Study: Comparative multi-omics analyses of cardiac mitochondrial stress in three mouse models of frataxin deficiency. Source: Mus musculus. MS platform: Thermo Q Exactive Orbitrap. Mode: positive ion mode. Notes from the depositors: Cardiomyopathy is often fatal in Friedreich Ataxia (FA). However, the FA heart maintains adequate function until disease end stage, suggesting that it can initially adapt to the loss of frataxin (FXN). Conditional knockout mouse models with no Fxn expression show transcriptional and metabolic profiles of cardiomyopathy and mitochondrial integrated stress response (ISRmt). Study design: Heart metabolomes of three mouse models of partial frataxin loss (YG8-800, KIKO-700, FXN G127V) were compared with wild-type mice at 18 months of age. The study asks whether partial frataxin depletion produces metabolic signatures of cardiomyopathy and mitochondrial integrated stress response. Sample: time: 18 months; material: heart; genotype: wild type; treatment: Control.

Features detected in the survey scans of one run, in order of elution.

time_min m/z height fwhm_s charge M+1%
9.90 798.914 9.3e4 15 - -
9.90 237.083 5.2e4 16 - -
9.92 132.446 3.6e5 15 - -
9.92 97.040 1.8e5 9 - -
9.92 214.067 1.7e5 9 - -
9.94 241.227 5.9e4 15 - -
9.96 984.028 4.1e5 11 2 72
9.96 918.993 3.8e5 13 - -
9.96 863.948 1.8e5 14 - -
10.00 809.404 3.4e5 20 - -
10.00 132.049 2.2e5 6 - -
10.00 798.413 1.7e5 12 - -
10.02 132.092 4.8e5 17 - -
10.02 229.154 3.8e5 18 - -
10.02 678.336 3.7e5 22 - -
10.02 864.448 1.3e5 5 - -
10.04 249.155 4.9e5 26 - -
10.04 102.055 4.8e5 12 - -
10.04 376.175 4.6e5 10 - -
10.04 132.037 3.1e5 11 - -
10.04 754.372 2.6e5 6 - -
10.04 202.122 1.8e5 23 - -
10.06 132.060 4.1e5 12 - -
10.06 190.130 3.0e5 13 - -
10.06 623.303 1.5e5 6 - -
10.06 115.063 1.5e5 30 - -
10.06 132.040 1.3e5 4 - -
10.06 185.165 1.2e5 10 - -
10.06 286.131 1.1e5 17 - -
10.06 181.028 1.1e5 17 - -
10.06 276.143 1.1e5 6 - -
10.06 248.149 8.1e4 6 - -
10.06 231.093 7.8e4 7 - -
10.06 645.284 4.2e4 5 - -
10.06 94.052 3.8e4 10 - -
10.08 184.090 4.8e5 11 - -
10.08 247.166 4.3e5 26 - -
10.08 383.147 4.1e5 5 - -
10.08 74.060 3.1e5 16 - -
10.08 201.117 2.6e5 11 - -
10.08 127.032 2.6e5 11 - -
10.08 112.050 1.4e5 26 - -
10.08 519.230 1.4e5 5 - -
10.08 102.066 1.4e5 32 - -
10.08 163.116 1.2e5 14 - -
10.08 176.040 1.1e5 5 - -
10.08 166.051 1.0e5 14 - -
10.08 128.143 8.7e4 11 - -
10.08 292.203 3.0e4 10 - -
10.10 131.082 5.4e5 11 - -
10.10 287.146 5.1e5 8 1 21
10.10 204.123 4.7e5 26 - -
10.10 457.168 2.0e5 7 - -
10.10 234.077 1.9e5 7 - -
10.10 410.142 1.6e5 5 - -
10.10 225.072 9.4e4 6 - -
10.10 228.080 8.1e4 12 - -
10.10 272.017 7.5e4 6 - -
10.10 139.050 7.0e4 5 - -
10.10 111.091 4.2e4 10 - -
10.10 100.050 3.0e4 11 - -
10.12 230.186 1.7e5 10 - -
10.12 91.052 1.0e5 10 - -
10.12 85.027 9.7e4 6 - -
10.12 128.045 7.5e4 13 - -
10.12 247.128 6.7e4 10 - -
10.14 157.074 3.6e5 13 - -
10.14 169.985 2.8e5 5 - -
10.14 132.092 1.7e5 10 - -
10.14 203.114 1.2e5 7 - -
10.14 404.087 1.1e5 5 - -
10.14 311.145 1.0e5 5 - -
10.14 355.110 8.9e4 7 - -
10.14 290.171 8.4e4 7 - -
10.16 215.069 4.9e5 7 - -
10.16 263.126 3.0e5 12 - -
10.16 246.181 2.2e5 10 - -
10.16 184.097 1.4e5 17 - -
10.16 269.039 1.1e5 7 - -
10.16 273.018 1.1e5 5 - -
10.16 420.014 1.1e5 5 - -
10.16 507.120 1.0e5 7 - -
10.16 113.071 8.0e4 17 - -
10.16 126.103 7.9e4 13 - -
10.16 126.066 7.8e4 13 - -
10.16 245.081 6.0e4 8 - -
10.16 400.029 5.9e4 8 - -
10.16 304.175 5.9e4 10 - -
10.16 164.143 5.6e4 8 - -
10.16 203.055 5.6e4 5 - -
10.16 172.116 5.5e4 13 - -
10.16 168.032 4.8e4 5 - -
10.16 125.107 4.4e4 7 - -
10.18 130.050 5.3e5 4 - -
10.18 523.048 4.3e5 8 - -
10.18 108.011 2.5e5 5 - -
10.18 465.098 2.3e5 5 - -
10.18 248.170 8.8e4 8 - -
10.18 389.104 8.0e4 11 - -
10.18 144.102 7.8e4 12 - -
10.18 99.055 7.2e4 10 - -
10.18 127.086 6.2e4 12 - -
10.18 101.023 6.1e4 11 - -
10.18 180.159 5.6e4 16 - -
10.18 154.134 4.9e4 7 - -
10.18 241.129 4.3e4 8 - -
10.20 773.076 3.3e5 8 1 21
10.20 186.123 1.2e5 16 - -
10.20 228.053 6.7e4 8 - -
10.20 179.063 6.3e4 12 - -
10.20 267.171 6.0e4 14 - -
10.20 159.100 4.4e4 6 - -
10.20 205.126 4.2e4 13 - -
10.20 117.102 3.3e4 8 - -
10.22 735.098 1.4e5 8 - -
10.22 198.123 1.2e5 17 - -
10.22 172.152 1.1e5 22 - -
10.22 648.062 1.1e5 6 - -
10.22 229.129 9.3e4 10 - -
10.22 166.097 8.3e4 11 - -
10.22 86.096 8.1e4 17 - -
10.22 100.112 6.4e4 6 - -
10.22 239.139 6.2e4 8 - -
10.22 279.118 4.9e4 12 - -
10.22 898.088 3.1e4 5 - -
10.24 140.010 2.2e5 7 - -
10.24 153.033 1.5e5 10 - -
10.24 291.702 1.2e5 13 - -
10.24 144.982 1.1e5 11 - -
10.24 344.090 7.9e4 6 - -
10.24 337.099 7.8e4 8 - -
10.24 166.086 7.7e4 5 - -
10.24 213.159 6.2e4 6 - -
10.24 165.113 5.8e4 4 - -
10.24 145.097 5.8e4 8 - -
10.24 356.077 5.6e4 6 - -
10.24 536.164 5.6e4 6 - -
10.24 111.026 3.0e4 6 - -
10.26 84.044 4.1e5 5 - -
10.26 189.123 2.3e5 10 - -
10.26 610.085 2.1e5 11 - -
10.26 92.016 1.9e5 7 - -
10.26 171.095 1.6e5 10 - -
10.26 173.021 1.4e5 6 - -
10.26 199.180 1.2e5 7 - -
10.26 372.072 9.1e4 6 - -
10.26 358.196 7.2e4 7 - -
10.26 208.075 7.2e4 6 - -
10.26 360.055 7.0e4 10 - -
10.26 244.075 5.7e4 6 - -
10.28 485.070 3.4e5 11 - -
10.28 174.128 1.3e5 19 - -
10.28 229.227 1.2e5 13 - -
10.28 955.642 1.0e5 9 - -
10.28 322.106 8.5e4 7 - -
10.28 98.984 8.1e4 6 - -
10.28 103.086 7.4e4 4 - -
10.30 230.044 2.0e5 8 - -
10.30 82.048 9.3e4 4 - -
10.32 194.117 2.6e5 20 - -
10.32 249.110 1.5e5 6 - -
10.32 273.018 1.4e5 8 - -
10.34 126.040 2.3e5 6 - -
10.34 830.628 2.2e5 9 - -
10.34 948.128 2.1e5 9 - -
10.34 956.642 1.9e5 4 - -
10.34 634.592 1.6e5 6 - -
10.36 398.032 4.9e5 20 - -
10.36 885.621 3.0e5 7 - -
10.36 168.045 3.0e5 9 - -
10.36 126.366 2.2e5 9 - -
10.36 189.030 1.9e5 7 - -
10.36 760.110 1.6e5 7 - -
10.36 947.129 1.5e5 7 - -
10.36 80.049 5.2e4 8 - -
10.38 168.048 3.9e5 9 - -
10.38 823.114 3.5e5 6 - -
10.38 822.115 3.2e5 6 - -
10.38 697.602 3.0e5 6 2 116
10.38 144.045 2.6e5 12 - -
10.38 705.614 2.6e5 6 1 46
10.38 813.600 1.8e5 7 - -
10.38 144.048 1.2e5 7 - -
10.38 822.616 9.6e4 7 - -
10.38 755.086 8.8e4 7 - -
10.40 149.038 4.4e5 11 - -
10.40 130.022 3.9e5 9 - -
10.40 630.073 3.5e5 8 - -
10.40 884.622 2.9e5 5 - -
10.40 74.096 2.8e5 33 - -
10.40 219.097 2.5e5 13 - -
10.40 380.042 1.1e5 11 - -
10.40 74.023 8.1e4 9 - -
10.40 314.032 6.5e4 15 - -
10.41 225.123 2.3e5 8 - -
10.41 397.123 1.1e5 16 - -
10.41 96.044 7.5e4 27 - -
10.43 959.670 3.8e5 5 - -
10.43 447.346 2.1e5 13 - -
10.43 110.007 1.1e5 9 - -
10.43 367.149 6.0e4 12 - -
10.45 190.118 4.5e5 15 - -
10.45 158.096 4.3e5 384 - -
10.47 75.031 1.5e5 11 - -
10.49 129.066 5.1e5 12 - -
10.49 668.189 4.1e5 7 1 38
10.49 793.203 3.2e5 6 - -
10.49 918.216 2.2e5 5 - -
10.49 102.074 1.6e5 13 - -
10.49 85.052 1.6e5 12 - -
10.49 960.670 1.4e5 9 - -
10.49 593.415 1.4e5 6 - -
10.51 95.060 5.0e5 132 - -
10.51 130.056 3.9e5 13 - -
10.51 130.061 2.4e5 6 - -
10.51 174.128 1.5e5 20 - -
10.51 130.010 1.4e5 6 - -
10.51 112.039 1.4e5 7 - -
10.53 810.132 5.1e5 11 1 24
10.53 358.164 4.6e5 12 - -
10.53 161.128 2.9e5 12 - -
10.53 372.318 2.2e5 24 - -
10.53 240.053 1.9e5 8 - -
10.53 202.122 1.4e5 135 - -
10.55 794.131 1.8e5 6 - -
10.55 292.139 1.0e5 8 - -
10.55 126.102 5.4e4 13 - -
10.57 86.060 5.6e5 11 - -
10.57 124.087 4.9e5 371 - -
10.57 359.192 3.0e5 6 - -
10.57 274.092 2.2e5 11 - -
10.57 128.071 1.6e5 23 - -
10.57 402.094 1.5e5 7 - -
10.57 290.134 1.4e5 7 - -
10.57 544.102 1.4e5 7 - -
10.57 240.096 1.3e5 18 - -
10.57 229.067 1.2e5 8 - -
10.57 185.032 1.2e5 7 - -
10.57 337.142 1.1e5 5 - -
10.57 136.022 1.0e5 4 - -
10.57 294.060 1.0e5 12 - -
10.57 258.064 8.9e4 10 - -
10.57 392.287 8.7e4 6 - -
10.57 239.102 6.8e4 15 - -
10.59 206.077 2.6e5 20 - -
10.59 194.117 2.2e5 386 - -
10.59 419.087 1.7e5 10 - -
10.59 230.140 1.5e5 20 - -
10.59 204.134 1.5e5 19 - -
10.59 147.060 1.5e5 5 - -
10.59 358.197 1.3e5 13 - -
10.59 125.107 1.0e5 11 - -
10.59 131.162 9.2e4 20 - -
10.59 152.031 7.4e4 5 - -
10.59 111.091 7.4e4 7 - -
10.59 294.072 6.9e4 11 - -
10.59 140.994 6.3e4 9 - -
10.59 315.127 6.2e4 5 - -
10.59 420.014 5.6e4 6 - -
10.59 315.158 5.4e4 15 - -
10.59 152.070 5.3e4 21 - -
10.59 122.096 5.1e4 24 - -
10.61 406.071 1.6e5 5 - -
10.61 140.010 1.5e5 10 - -
10.61 310.113 1.4e5 11 - -
10.61 116.082 8.1e4 20 - -
10.61 181.028 7.3e4 11 - -
10.61 441.069 6.6e4 5 - -
10.61 228.232 6.0e4 17 - -
10.61 155.081 5.2e4 31 - -
10.61 491.208 5.0e4 5 - -
10.61 316.055 4.7e4 5 - -
10.63 218.042 2.1e5 10 - -
10.63 186.123 1.5e5 36 - -
10.63 326.030 1.2e5 9 - -
10.63 99.055 9.8e4 35 - -
10.63 144.065 7.0e4 9 - -
10.63 98.984 6.4e4 11 - -
10.63 203.114 5.4e4 10 - -
10.63 142.086 4.5e4 12 - -
10.63 168.123 4.4e4 16 - -
10.63 164.128 4.4e4 6 - -
10.63 332.095 3.9e4 6 - -
10.63 136.076 3.8e4 7 - -
10.63 100.050 3.4e4 25 - -
10.63 198.168 3.0e4 12 - -
10.65 222.997 2.8e5 9 - -
10.65 154.134 1.8e5 11 - -
10.65 169.986 1.6e5 9 - -
10.65 596.076 9.6e4 9 - -
10.65 331.111 8.0e4 6 - -
10.65 248.149 7.7e4 14 - -
10.65 315.239 7.1e4 13 - -
10.65 167.092 6.4e4 10 - -
10.65 189.030 5.2e4 6 - -
10.65 205.126 5.0e4 6 - -
10.65 225.072 4.8e4 15 - -
10.65 699.108 4.7e4 6 - -
10.65 183.061 4.7e4 7 - -
10.65 84.081 4.3e4 35 - -
10.65 156.065 4.2e4 6 - -
10.65 211.012 4.2e4 6 - -
10.65 142.122 4.1e4 6 - -
10.65 225.196 4.0e4 10 - -
10.65 167.082 3.9e4 10 - -
10.65 278.993 3.5e4 6 - -
10.65 299.135 3.5e4 12 - -
10.65 128.082 3.1e4 10 - -
10.67 367.121 2.6e5 9 1 16
10.67 333.176 1.4e5 12 - -
10.67 183.086 1.0e5 13 - -
10.67 258.075 6.4e4 5 - -
10.67 213.123 6.2e4 12 - -
10.67 362.165 5.9e4 12 - -
10.67 186.034 5.9e4 10 - -
10.67 936.125 5.7e4 5 - -
10.67 177.025 5.3e4 6 - -
10.67 170.039 4.8e4 7 - -
10.67 195.122 4.3e4 11 - -
10.67 256.081 3.8e4 7 - -
10.67 120.056 3.4e4 12 - -
10.69 273.108 4.3e5 12 1 14
10.69 106.086 1.7e5 18 - -
10.69 234.077 1.6e5 13 - -
10.69 291.702 1.5e5 13 2 35
10.69 811.109 1.3e5 10 1 34
10.69 155.042 1.2e5 10 - -
10.69 288.119 1.0e5 13 - -
10.69 345.139 9.0e4 7 - -
10.69 249.096 8.9e4 7 - -
10.69 166.050 8.8e4 11 - -
10.69 329.193 8.3e4 11 - -
10.69 227.060 5.5e4 12 - -
10.69 127.050 5.2e4 13 - -
10.69 460.087 4.8e4 10 - -
10.69 185.092 4.6e4 11 - -
10.69 134.071 3.4e4 6 - -
10.69 864.124 3.3e4 7 - -
10.69 145.097 3.2e4 9 - -
10.69 94.052 2.9e4 5 - -
10.71 246.156 1.7e5 11 - -
10.71 73.900 1.2e5 6 - -
10.71 88.076 1.2e5 15 - -
10.71 108.055 1.1e5 9 - -
10.71 225.087 8.3e4 11 - -
10.71 152.049 6.9e4 9 - -
10.71 189.087 5.6e4 10 - -
10.71 768.089 5.6e4 7 - -
10.71 153.066 5.4e4 24 - -
10.71 153.077 4.9e4 13 - -
10.71 152.081 4.7e4 6 - -
10.71 172.097 4.3e4 19 - -
10.71 208.060 4.1e4 9 - -
10.71 193.133 4.1e4 10 - -
10.71 367.164 3.9e4 7 - -
10.71 151.086 3.9e4 12 - -
10.71 250.050 3.5e4 9 - -
10.71 109.076 3.4e4 24 - -
10.73 349.117 4.0e5 21 1 15
10.73 73.788 3.4e5 5 - -
10.73 186.087 2.8e5 12 - -
10.73 329.148 2.6e5 7 - -
10.73 248.034 1.8e5 7 - -
10.73 219.097 1.6e5 10 - -
10.73 218.102 1.5e5 7 - -
10.73 382.171 1.3e5 10 - -
10.73 168.069 1.2e5 10 - -
10.73 438.201 9.4e4 8 - -
10.73 143.081 6.8e4 11 - -
10.73 100.039 6.0e4 19 - -
10.73 248.170 5.6e4 16 - -
10.73 117.102 4.7e4 10 - -
10.73 142.061 4.6e4 12 - -
10.73 148.097 4.5e4 12 - -
10.73 72.081 4.3e4 12 - -
10.73 294.129 3.7e4 7 - -
10.75 247.128 2.6e5 7 - -
10.75 213.094 2.1e5 16 - -
10.75 157.061 1.7e5 10 - -
10.75 134.057 1.2e5 8 - -
10.75 307.113 1.0e5 11 - -
10.75 126.066 8.0e4 21 - -
10.75 210.112 6.4e4 8 - -
10.75 304.150 5.4e4 6 - -
10.75 228.098 4.9e4 7 - -
10.75 175.108 4.7e4 17 - -
10.75 318.129 4.4e4 5 - -
10.77 272.171 5.3e5 10 1 14
10.77 145.061 5.3e5 8 - -
10.77 266.123 5.0e5 7 - -
10.77 128.034 3.8e5 11 - -
10.77 345.078 2.5e5 8 - -
10.77 162.076 2.4e5 8 - -
10.77 181.108 2.4e5 10 - -
10.77 119.058 1.8e5 8 - -
10.77 368.156 1.6e5 6 - -
10.77 245.113 1.3e5 14 - -
10.77 74.023 1.1e5 11 - -
10.77 157.074 1.0e5 22 - -
10.77 248.124 9.9e4 7 - -
